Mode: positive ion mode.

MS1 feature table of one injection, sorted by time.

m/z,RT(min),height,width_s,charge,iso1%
210.936,18.30,1.3e1,7,-,-
114.077,18.30,6.1e0,6,-,-
572.660,18.32,5.1e0,4,-,-
159.971,18.32,4.3e1,3,-,-
112.960,18.32,2.2e1,6,-,-
169.985,18.33,9.1e0,4,-,-
103.959,18.34,8.7e0,9,-,-
110.970,18.34,6.1e0,4,-,-
142.961,18.35,3.0e1,4,-,-
100.507,18.35,8.6e0,4,-,-
117.942,18.37,3.0e1,5,-,-
258.894,18.38,5.2e1,5,-,-
275.910,18.38,1.6e1,3,-,-
128.955,18.41,5.8e1,24,-,-
114.969,18.41,2.7e1,7,-,-
159.976,18.42,3.9e1,8,-,-
135.949,18.43,2.2e1,6,-,-
263.867,18.43,2.2e1,3,-,-
305.901,18.43,9.1e0,5,-,-
108.973,18.43,4.1e0,4,-,-
100.508,18.43,7.1e0,6,-,-
509.707,18.44,6.1e0,4,-,-
116.962,18.44,5.1e0,4,-,-
505.759,18.44,3.0e0,3,-,-
145.938,18.46,3.7e1,6,-,-
293.881,18.46,1.0e1,4,-,-
238.939,18.46,6.8e0,5,-,-
454.816,18.46,3.0e0,4,-,-
142.966,18.47,3.5e1,12,-,-
140.993,18.47,1.2e1,5,-,-
311.867,18.47,6.1e0,3,-,-
273.876,18.47,4.1e0,4,-,-
345.842,18.47,3.0e0,4,-,-
105.954,18.48,5.1e0,3,-,-
130.972,18.48,7.2e1,12,-,-
223.090,18.50,4.1e0,4,-,-
172.981,18.51,3.0e0,5,-,-
163.096,18.52,6.1e0,5,-,-
167.979,18.52,4.1e0,3,-,-
119.956,18.53,3.0e0,4,-,-
137.072,18.54,3.0e0,4,-,-
118.945,18.54,4.0e1,7,-,-
114.076,18.54,1.4e1,6,-,-
153.954,18.54,9.1e0,6,-,-
124.954,18.54,5.1e0,2,-,-
107.957,18.55,1.8e1,4,-,-
193.924,18.56,3.4e1,4,-,-
143.963,18.57,3.6e1,5,-,-
115.955,18.57,6.1e0,5,-,-
144.943,18.57,5.1e0,3,-,-
100.506,18.59,4.1e0,4,-,-
355.851,18.59,3.0e0,5,-,-
139.967,18.59,3.0e1,5,-,-
444.770,18.59,3.0e0,4,-,-
114.967,18.60,2.0e1,8,-,-
482.740,18.60,4.1e0,4,-,-
107.952,18.62,1.9e1,7,-,-
183.961,18.62,3.0e0,3,-,-
159.974,18.63,3.3e1,6,-,-
580.626,18.64,3.0e0,2,-,-
260.867,18.65,4.1e0,5,-,-
163.938,18.66,8.1e0,5,-,-
101.972,18.66,6.1e0,3,-,-
101.041,18.66,5.2e0,6,-,-
270.839,18.66,3.0e0,5,-,-
135.947,18.67,2.9e1,5,-,-
163.110,18.68,9.1e0,5,-,-
157.035,18.69,5.7e0,4,-,-
115.078,18.70,3.0e0,4,-,-
193.919,18.70,1.9e1,4,-,-
236.952,18.70,6.6e0,5,-,-
118.946,18.71,5.1e1,10,-,-
117.937,18.71,3.4e1,5,-,-
146.946,18.72,2.0e1,12,-,-
141.002,18.72,8.1e0,8,-,-
107.955,18.73,2.0e1,8,-,-
143.962,18.74,3.2e1,4,-,-
101.938,18.74,5.1e0,4,-,-
195.918,18.76,8.1e0,7,-,-
341.847,18.76,3.0e0,4,-,-
142.966,18.76,3.3e1,8,-,-
102.089,18.76,3.2e0,3,-,-
431.783,18.76,3.0e0,5,-,-
116.968,18.76,3.0e0,4,-,-
145.936,18.78,3.8e1,9,-,-
128.039,18.80,5.1e0,6,-,-
135.949,18.81,3.3e1,4,-,-
246.869,18.81,1.6e1,4,-,-
119.965,18.81,3.5e0,5,-,-
151.966,18.81,3.0e0,4,-,-
114.077,18.82,8.5e0,7,-,-
100.933,18.83,2.1e1,8,-,-
161.974,18.83,4.1e0,4,-,-
107.953,18.84,2.5e1,14,-,-
163.946,18.84,1.6e1,5,-,-
130.968,18.86,3.2e1,4,-,-
103.960,18.86,3.0e0,6,-,-
149.953,18.87,6.3e0,6,-,-
131.981,18.87,5.1e0,6,-,-
106.996,18.87,3.7e0,5,-,-
